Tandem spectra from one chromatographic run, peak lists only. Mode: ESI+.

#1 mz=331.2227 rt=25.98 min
(71.9680,2)|(91.0046,1)|(105.0588,1)|(107.0705,4)|(108.0421,2)|(120.0810,3)|(134.0871,3)|(220.1064,1)|(267.1719,3)|(298.2191,2)|(326.3165,1)|(329.0956,2)|(331.2218,100)

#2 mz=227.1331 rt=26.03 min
(91.0555,100)|(98.0915,39)|(121.0607,79)|(141.0480,38)|(197.7756,9)

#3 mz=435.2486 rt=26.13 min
(113.9913,1)|(130.0373,1)|(149.1366,1)|(259.1720,1)|(271.9164,1)|(273.2215,4)|(274.2156,1)|(277.2072,1)|(285.2479,2)|(292.1105,1)|(293.2298,1)|(296.2122,1)|(301.1407,1)|(344.1656,1)|(351.2457,1)|(354.2982,1)|(365.1370,1)|(370.0144,1)|(375.2610,3)|(376.3057,2)|(392.1746,1)|(394.2077,2)|(415.3207,3)|(417.3196,1)|(420.3398,1)|(432.9138,1)|(433.2489,3)|(435.2501,100)

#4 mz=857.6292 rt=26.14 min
(159.0855,8)|(339.2694,13)|(340.2580,18)|(355.2661,34)|(356.2673,31)|(357.2683,10)|(375.2557,9)|(377.2590,7)|(414.2974,51)|(415.3015,43)|(416.2953,7)|(432.3131,14)|(433.3181,26)|(454.2974,12)|(507.2462,8)|(652.3013,8)|(783.4079,7)|(787.5472,12)|(805.5726,42)|(806.6029,7)|(807.5446,7)|(823.5768,30)|(824.6201,9)|(841.6096,100)|(842.6022,41)|(843.5857,15)|(843.7386,7)|(844.6325,10)

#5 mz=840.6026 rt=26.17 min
(131.0783,60)|(270.0216,36)|(292.0589,33)|(293.1447,39)|(321.2642,54)|(322.2482,35)|(331.2210,48)|(355.2611,71)|(356.2724,56)|(375.2405,100)|(412.2581,37)|(414.2844,93)|(415.2881,52)|(423.3003,48)|(432.3101,37)|(440.1065,34)|(443.2636,33)|(450.3163,34)|(535.2484,40)|(729.0990,35)|(781.5133,33)|(787.5471,47)|(788.6013,39)|(805.5781,82)|(806.5786,40)|(823.5844,60)|(824.5842,54)|(840.5959,42)

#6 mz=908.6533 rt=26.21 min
(326.1383,29)|(330.3632,21)|(331.2009,52)|(347.1671,28)|(349.2506,27)|(355.0876,24)|(375.2447,100)|(377.2576,45)|(393.0856,22)|(406.1349,35)|(423.3018,53)|(443.3037,21)|(453.1059,29)|(491.0120,22)|(529.2891,25)|(542.1426,16)|(547.8557,19)|(547.9696,14)|(558.7619,36)|(584.3635,25)|(591.3739,15)|(603.2407,25)|(606.7856,13)|(620.1185,32)|(663.3398,42)|(759.3710,28)|(853.2318,14)|(893.6020,22)

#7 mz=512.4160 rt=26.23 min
(96.0760,12)|(105.0668,100)|(117.0897,12)|(120.0999,14)|(121.0589,23)|(141.1044,13)|(271.1470,26)|(273.2418,17)|(291.2331,65)|(311.1043,18)|(319.3861,12)|(321.2268,14)|(327.1855,31)|(331.2268,60)|(332.2169,26)|(341.2618,12)|(351.2259,13)|(367.2509,13)|(375.2473,63)|(395.2820,13)|(419.3283,14)|(434.4348,14)|(450.2603,14)|(479.3079,33)|(497.3632,17)|(509.3966,14)|(510.3648,17)|(510.5643,19)

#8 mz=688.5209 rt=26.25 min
(134.0927,5)|(205.9269,5)|(277.2188,5)|(298.2634,5)|(299.2769,5)|(309.1828,6)|(327.2078,4)|(331.2190,6)|(333.0461,4)|(338.1068,12)|(367.3668,4)|(367.8961,4)|(375.2585,12)|(376.2374,8)|(380.4220,4)|(387.0249,4)|(397.2380,4)|(415.2535,5)|(416.2580,4)|(435.7949,4)|(443.2390,4)|(503.3065,82)|(504.3257,9)|(552.3484,5)|(574.0822,4)|(671.4685,12)|(675.4888,4)|(688.5215,100)

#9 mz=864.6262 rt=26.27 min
(97.0939,42)|(299.2507,56)|(300.2494,44)|(302.2606,53)|(314.2274,56)|(315.1464,52)|(328.2628,42)|(331.2120,82)|(358.1314,40)|(375.2439,48)|(419.2658,55)|(423.3156,100)|(431.4676,56)|(437.2589,60)|(452.3669,48)|(454.2847,84)|(464.3249,51)|(465.3339,53)|(473.2082,65)|(492.3545,90)|(503.3075,55)|(522.3137,58)|(532.0105,58)|(556.2983,47)|(628.6212,47)|(680.2330,40)|(707.3812,42)|(849.6281,56)

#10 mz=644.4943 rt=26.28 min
(105.0659,6)|(106.0660,6)|(107.0753,9)|(108.0451,6)|(109.0980,6)|(136.0598,6)|(271.2025,7)|(276.0640,6)|(286.0175,6)|(291.2489,9)|(299.2481,6)|(310.1743,6)|(312.0751,7)|(315.1631,13)|(317.1222,6)|(331.2216,13)|(333.2409,7)|(338.0986,14)|(343.1380,8)|(371.2314,8)|(436.3433,7)|(459.2766,90)|(460.2823,31)|(516.3671,6)|(613.8444,6)|(635.3961,9)|(642.3795,6)|(644.4938,100)

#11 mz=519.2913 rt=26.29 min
(105.0754,7)|(121.0696,5)|(136.0621,5)|(176.0829,4)|(256.0839,5)|(270.0768,47)|(282.1035,5)|(288.0870,67)|(300.0769,10)|(312.1241,5)|(313.1583,5)|(315.1580,100)|(316.1653,19)|(330.1289,12)|(331.2265,28)|(344.0743,21)|(374.1245,9)|(380.2559,6)|(386.1302,8)|(418.2871,5)|(423.3301,4)|(447.1702,7)|(460.3113,5)|(465.3088,13)|(503.3215,5)|(517.3658,20)|(517.5491,7)|(519.2888,94)

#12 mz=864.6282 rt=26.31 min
(117.0906,49)|(134.0822,58)|(270.0210,44)|(271.0829,59)|(291.0641,44)|(302.2846,39)|(309.1914,38)|(311.2033,41)|(315.1503,40)|(319.1589,50)|(321.2389,49)|(338.0840,53)|(352.1407,40)|(419.2927,51)|(423.3064,83)|(440.1247,67)|(443.3109,47)|(515.2192,50)|(535.3160,61)|(558.1879,53)|(558.7464,44)|(600.3591,47)|(620.2123,59)|(679.2410,48)|(742.5854,40)|(749.4728,38)|(848.6300,100)|(850.6031,40)

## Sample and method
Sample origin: Bacteria (unidentified marine isolate)
Acquired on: micrOTOF-Q II
Material: bacterial culture extract
Extract: ethyl acetate
Insecticidal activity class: C
Medium: A1 liquid medium
Method: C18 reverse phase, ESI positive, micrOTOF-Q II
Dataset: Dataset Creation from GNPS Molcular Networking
